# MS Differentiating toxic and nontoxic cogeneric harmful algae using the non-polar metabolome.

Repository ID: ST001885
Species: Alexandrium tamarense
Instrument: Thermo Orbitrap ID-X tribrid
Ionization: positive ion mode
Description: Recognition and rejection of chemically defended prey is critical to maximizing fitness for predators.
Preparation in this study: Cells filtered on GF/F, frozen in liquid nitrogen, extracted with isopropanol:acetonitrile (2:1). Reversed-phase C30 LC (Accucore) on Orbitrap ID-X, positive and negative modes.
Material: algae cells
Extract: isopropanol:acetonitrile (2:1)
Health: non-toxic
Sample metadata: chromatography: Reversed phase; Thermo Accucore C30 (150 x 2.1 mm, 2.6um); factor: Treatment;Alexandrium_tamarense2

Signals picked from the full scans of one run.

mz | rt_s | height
472.363 | 147 | 6.6e5
744.505 | 147 | 6.3e5
743.561 | 147 | 1.8e6
650.463 | 147 | 1.4e6
642.515 | 147 | 1.0e6
641.381 | 147 | 1.0e6
829.542 | 147 | 8.6e5
798.573 | 148 | 3.6e6
818.578 | 148 | 1.9e6
538.431 | 148 | 1.8e6
498.452 | 148 | 1.1e6
638.442 | 148 | 1.1e6
613.429 | 148 | 1.0e6
655.418 | 148 | 1.0e6
738.605 | 148 | 8.3e5
503.407 | 148 | 7.9e5
600.426 | 148 | 7.8e5
719.450 | 148 | 4.5e6
714.494 | 148 | 4.4e6
696.526 | 148 | 3.9e6
608.473 | 148 | 2.6e6
598.489 | 148 | 1.5e6
960.633 | 148 | 1.4e6
494.405 | 148 | 1.4e6
604.457 | 148 | 1.4e6
499.361 | 148 | 1.3e6
609.414 | 148 | 1.1e6
526.483 | 148 | 7.0e5
742.526 | 149 | 4.5e6
902.395 | 149 | 1.2e6
878.614 | 149 | 8.9e5
866.578 | 149 | 8.1e5
883.570 | 149 | 7.9e5
978.667 | 149 | 7.4e5
641.441 | 149 | 7.3e5
1037.748 | 149 | 6.9e5
732.541 | 149 | 6.3e5
1032.792 | 149 | 6.3e5
664.478 | 149 | 4.4e6
888.599 | 149 | 3.0e6
886.583 | 149 | 2.9e6
904.594 | 149 | 2.6e6
713.462 | 149 | 2.6e6
910.556 | 149 | 1.6e6
564.447 | 149 | 1.5e6
804.562 | 149 | 1.5e6
431.384 | 149 | 1.4e6
642.494 | 149 | 1.1e6
409.452 | 149 | 9.0e5
656.452 | 149 | 7.1e5
816.599 | 149 | 7.0e5
703.493 | 149 | 6.3e5
770.557 | 150 | 2.9e6
784.573 | 150 | 2.5e6
788.567 | 150 | 2.1e6
554.463 | 150 | 1.8e6
619.418 | 150 | 1.5e6
614.463 | 150 | 1.4e6
843.594 | 150 | 6.8e5
520.421 | 151 | 1.4e6
450.379 | 151 | 1.0e6
652.500 | 151 | 4.0e6
705.434 | 151 | 3.2e6
404.373 | 151 | 2.2e6
407.313 | 151 | 9.4e5
405.213 | 151 | 7.2e5
684.541 | 151 | 6.4e5
510.436 | 152 | 2.7e6
600.447 | 152 | 2.2e6
786.552 | 152 | 2.0e6
605.402 | 152 | 2.0e6
964.650 | 152 | 1.9e6
317.248 | 152 | 1.9e6
756.541 | 152 | 1.8e6
628.478 | 152 | 1.5e6
578.409 | 152 | 1.3e6
476.395 | 152 | 1.3e6
643.397 | 152 | 1.2e6
338.342 | 152 | 1.1e6
854.614 | 152 | 1.0e6
583.364 | 152 | 9.7e5
670.525 | 152 | 9.7e5
626.463 | 152 | 8.5e5
564.462 | 152 | 7.2e5
503.334 | 152 | 6.9e5
483.347 | 152 | 1.4e6
625.425 | 152 | 8.6e5
832.636 | 152 | 6.7e5
934.617 | 153 | 4.4e6
917.591 | 153 | 3.8e6
466.410 | 153 | 2.3e6
950.635 | 153 | 1.9e6
505.329 | 153 | 1.5e6
962.648 | 153 | 4.3e6
608.473 | 153 | 2.5e6
393.300 | 153 | 1.6e6
831.582 | 154 | 8.2e5
744.584 | 154 | 6.5e5
502.410 | 154 | 6.3e5
702.494 | 154 | 5.5e6
730.526 | 154 | 3.7e6
772.572 | 154 | 3.0e6
786.588 | 154 | 1.9e6
707.450 | 154 | 1.8e6
714.446 | 154 | 1.5e6
422.384 | 154 | 1.5e6
658.468 | 154 | 7.8e5
834.609 | 154 | 7.5e5
668.489 | 154 | 6.9e5
640.457 | 155 | 1.3e6
926.636 | 155 | 1.3e6
586.410 | 155 | 6.9e5
951.508 | 155 | 4.5e6
652.479 | 155 | 8.0e5
974.584 | 155 | 7.8e5
312.326 | 155 | 6.5e5
776.462 | 156 | 5.1e6
395.388 | 156 | 4.0e6
412.415 | 156 | 1.2e6
1875.071 | 156 | 9.2e5
293.248 | 157 | 2.0e6
378.358 | 157 | 1.7e6
546.437 | 157 | 1.7e6
361.331 | 157 | 1.1e6
828.547 | 157 | 1.0e6
852.599 | 157 | 8.7e5
776.438 | 157 | 4.4e6
564.447 | 157 | 2.7e6
706.526 | 157 | 9.3e5
705.505 | 157 | 8.9e5
1001.813 | 157 | 8.7e5
806.557 | 157 | 8.4e5
725.521 | 157 | 7.3e5
442.473 | 158 | 2.8e6
767.509 | 158 | 2.7e6
385.390 | 158 | 2.2e6
753.612 | 158 | 2.2e6
731.450 | 158 | 2.0e6
436.342 | 158 | 1.7e6
681.495 | 158 | 1.4e6
830.578 | 158 | 1.4e6
703.508 | 158 | 1.3e6
465.430 | 158 | 1.2e6
482.457 | 158 | 9.2e5
583.364 | 158 | 8.7e5
826.532 | 158 | 8.0e5
740.546 | 158 | 7.5e5
619.418 | 158 | 6.2e5
335.258 | 158 | 4.7e6
992.682 | 158 | 4.6e6
704.510 | 158 | 4.2e6
936.569 | 158 | 4.0e6
703.680 | 158 | 2.9e6
744.541 | 158 | 2.9e6
826.604 | 158 | 2.9e6
789.636 | 158 | 2.6e6
806.534 | 158 | 1.9e6
455.334 | 158 | 1.6e6
342.350 | 158 | 1.4e6
657.497 | 158 | 1.3e6
922.560 | 158 | 1.3e6
848.513 | 158 | 1.2e6
659.482 | 158 | 1.2e6
726.494 | 158 | 1.2e6
645.413 | 158 | 9.6e5
284.295 | 158 | 7.8e5
643.397 | 158 | 7.0e5
279.159 | 158 | 6.9e5
671.428 | 158 | 6.6e5
745.502 | 158 | 6.5e5
1878.088 | 158 | 6.5e5
1051.829 | 159 | 1.5e6
854.636 | 159 | 1.4e6
709.465 | 159 | 1.1e6
693.472 | 159 | 1.0e6
754.526 | 159 | 8.8e5
990.703 | 159 | 1.7e6
343.263 | 159 | 1.7e6
360.290 | 159 | 1.6e6
768.584 | 159 | 1.1e6
759.481 | 159 | 6.4e5
1444.945 | 159 | 6.4e5
846.609 | 160 | 3.7e6
1879.603 | 160 | 9.3e5
1032.662 | 160 | 9.3e5
880.594 | 160 | 8.6e5
1018.646 | 160 | 8.5e5
740.462 | 160 | 8.1e5
769.489 | 160 | 7.0e5
773.539 | 160 | 6.4e5
976.599 | 160 | 3.0e6
755.521 | 160 | 2.8e6
788.567 | 160 | 2.1e6
607.436 | 160 | 1.7e6
868.570 | 160 | 1.3e6
333.242 | 160 | 9.6e5
621.520 | 160 | 7.7e5
711.482 | 160 | 7.6e5
661.446 | 160 | 7.1e5
1884.057 | 160 | 6.6e5
756.541 | 161 | 3.6e6
880.540 | 161 | 1.6e6
875.584 | 161 | 1.4e6
684.484 | 161 | 1.2e6
974.564 | 161 | 9.0e5
698.542 | 161 | 8.4e5
1709.012 | 161 | 7.4e5
798.588 | 162 | 4.2e6
368.425 | 162 | 3.5e6
766.583 | 162 | 2.9e6
812.604 | 162 | 2.8e6
869.648 | 162 | 1.4e6
666.473 | 162 | 1.3e6
690.473 | 162 | 1.2e6
864.693 | 162 | 1.1e6
976.651 | 162 | 1.0e6
974.620 | 162 | 8.6e5
502.410 | 162 | 7.5e5
643.476 | 162 | 7.1e5
830.614 | 162 | 3.3e6
593.441 | 162 | 3.2e6
828.599 | 162 | 2.6e6
708.484 | 162 | 1.4e6
655.489 | 162 | 1.2e6
673.445 | 162 | 9.9e5
712.573 | 163 | 4.5e6
611.452 | 163 | 2.4e6
561.415 | 163 | 2.1e6
668.489 | 163 | 2.0e6
724.557 | 163 | 1.6e6
654.494 | 163 | 1.5e6
804.562 | 163 | 1.3e6
660.484 | 163 | 1.2e6
770.557 | 163 | 8.7e5
571.429 | 163 | 6.5e5
583.415 | 163 | 5.6e6
832.573 | 163 | 3.9e6
730.583 | 163 | 3.5e6
792.541 | 163 | 3.0e6
393.298 | 163 | 2.4e6
416.373 | 163 | 2.3e6
436.342 | 163 | 2.1e6
654.515 | 163 | 1.1e6
492.405 | 163 | 8.4e5
478.389 | 164 | 1.6e6
644.489 | 164 | 1.3e6
625.425 | 164 | 1.2e6
697.444 | 164 | 1.1e6
816.589 | 164 | 9.9e5
810.573 | 164 | 8.6e5
1276.705 | 164 | 8.4e5
1080.798 | 164 | 8.0e5
659.450 | 164 | 7.8e5
691.476 | 164 | 7.1e5
565.404 | 164 | 7.0e5
760.647 | 164 | 3.8e6
708.416 | 164 | 3.3e6
765.603 | 164 | 3.2e6
722.431 | 164 | 2.6e6
647.429 | 164 | 1.4e6
695.428 | 164 | 1.0e6
661.465 | 164 | 8.8e5
606.509 | 164 | 7.3e5
610.489 | 164 | 6.4e5
742.637 | 165 | 5.2e6
647.450 | 165 | 3.5e6
381.298 | 165 | 3.4e6
621.311 | 165 | 3.4e6
955.539 | 165 | 2.4e6
666.369 | 165 | 2.3e6
643.293 | 165 | 1.8e6
739.606 | 165 | 1.7e6
746.596 | 165 | 1.5e6
741.640 | 165 | 1.3e6
715.455 | 165 | 1.3e6
500.395 | 165 | 1.2e6
642.473 | 165 | 1.2e6
388.342 | 165 | 1.1e6
759.651 | 165 | 9.6e5
764.606 | 165 | 9.2e5
402.339 | 165 | 9.0e5
777.456 | 165 | 8.6e5
505.350 | 165 | 8.3e5
359.316 | 165 | 8.0e5
259.190 | 165 | 7.4e5
609.452 | 165 | 7.1e5
758.578 | 165 | 6.4e5
772.500 | 165 | 5.2e6
710.499 | 165 | 3.5e6
694.466 | 165 | 1.5e6
625.446 | 165 | 9.0e5
1036.772 | 165 | 7.7e5
680.531 | 166 | 1.3e6
1717.049 | 166 | 1.2e6
1150.794 | 166 | 8.4e5
740.487 | 166 | 7.0e5
760.500 | 167 | 1.3e6
694.504 | 167 | 4.9e6
605.420 | 167 | 4.0e6
331.227 | 167 | 3.2e6
1741.050 | 167 | 2.3e6
696.484 | 167 | 1.4e6
767.473 | 167 | 1.3e6
648.484 | 167 | 1.1e6
854.578 | 167 | 1.1e6
810.496 | 167 | 1.0e6
855.581 | 167 | 9.9e5
758.557 | 167 | 9.1e5
868.594 | 167 | 8.3e5
670.504 | 167 | 7.7e5
625.468 | 167 | 7.5e5
607.457 | 167 | 6.5e5
642.494 | 168 | 4.8e6
1555.921 | 168 | 2.5e6
762.531 | 168 | 1.1e6
659.467 | 168 | 8.6e5
532.457 | 168 | 8.2e5
728.568 | 168 | 2.3e6
680.510 | 168 | 2.1e6
794.557 | 168 | 1.8e6
979.539 | 168 | 1.4e6
699.460 | 168 | 1.4e6
948.720 | 168 | 1.2e6
675.462 | 168 | 1.0e6
497.420 | 168 | 7.3e5
928.694 | 168 | 6.8e5
692.489 | 169 | 3.8e6
670.526 | 169 | 1.7e6
662.499 | 169 | 1.1e6
622.504 | 169 | 1.0e6
708.541 | 169 | 9.5e5
504.405 | 169 | 7.4e5
668.510 | 169 | 6.8e5
972.714 | 169 | 6.6e5
515.431 | 169 | 6.5e5
540.499 | 169 | 6.4e5
806.557 | 169 | 2.0e6
904.693 | 169 | 1.1e6
750.588 | 169 | 6.7e5
656.510 | 170 | 2.3e6
367.336 | 170 | 2.0e6
698.557 | 170 | 1.5e6
712.572 | 170 | 1.4e6
722.536 | 170 | 1.3e6
636.505 | 170 | 8.9e5
417.377 | 170 | 6.3e5
734.557 | 170 | 6.3e5
706.526 | 170 | 1.4e6
884.667 | 170 | 1.1e6
779.471 | 170 | 1.1e6
860.667 | 170 | 9.0e5
946.641 | 170 | 7.7e5
594.473 | 170 | 6.4e5
774.516 | 171 | 5.8e6
700.536 | 171 | 2.2e6
909.679 | 171 | 1.3e6
982.558 | 171 | 3.9e6
868.651 | 171 | 2.6e6
904.724 | 171 | 2.4e6
736.515 | 171 | 1.8e6
713.518 | 171 | 1.2e6
463.378 | 171 | 8.3e5
623.536 | 171 | 7.2e5
848.625 | 171 | 6.6e5
794.480 | 171 | 6.5e5
887.697 | 171 | 6.3e5
813.526 | 172 | 2.4e6
574.468 | 172 | 1.1e6
1060.693 | 172 | 8.2e5
770.493 | 172 | 7.6e5
721.523 | 172 | 7.3e5
1559.952 | 173 | 4.0e6
1004.630 | 173 | 1.9e6
856.594 | 173 | 1.2e6
173.448 | 173 | 1.1e6
870.609 | 173 | 1.0e6
1046.678 | 173 | 9.9e5
1750.036 | 173 | 7.2e5
607.436 | 173 | 5.2e6
333.242 | 173 | 3.0e6
866.672 | 173 | 2.5e6
712.515 | 173 | 2.2e6
718.526 | 173 | 1.8e6
742.477 | 173 | 1.4e6
688.536 | 173 | 1.3e6
635.467 | 173 | 1.1e6
930.540 | 173 | 9.3e5
720.520 | 174 | 3.0e6
851.563 | 174 | 1.9e6
769.489 | 174 | 1.5e6
173.449 | 174 | 1.0e6
638.499 | 174 | 6.6e5
830.508 | 174 | 6.3e5
437.483 | 174 | 5.1e6
988.599 | 174 | 2.4e6
840.641 | 174 | 1.8e6
530.442 | 174 | 1.7e6
852.620 | 174 | 9.3e5
761.497 | 174 | 8.4e5
592.478 | 174 | 8.4e5
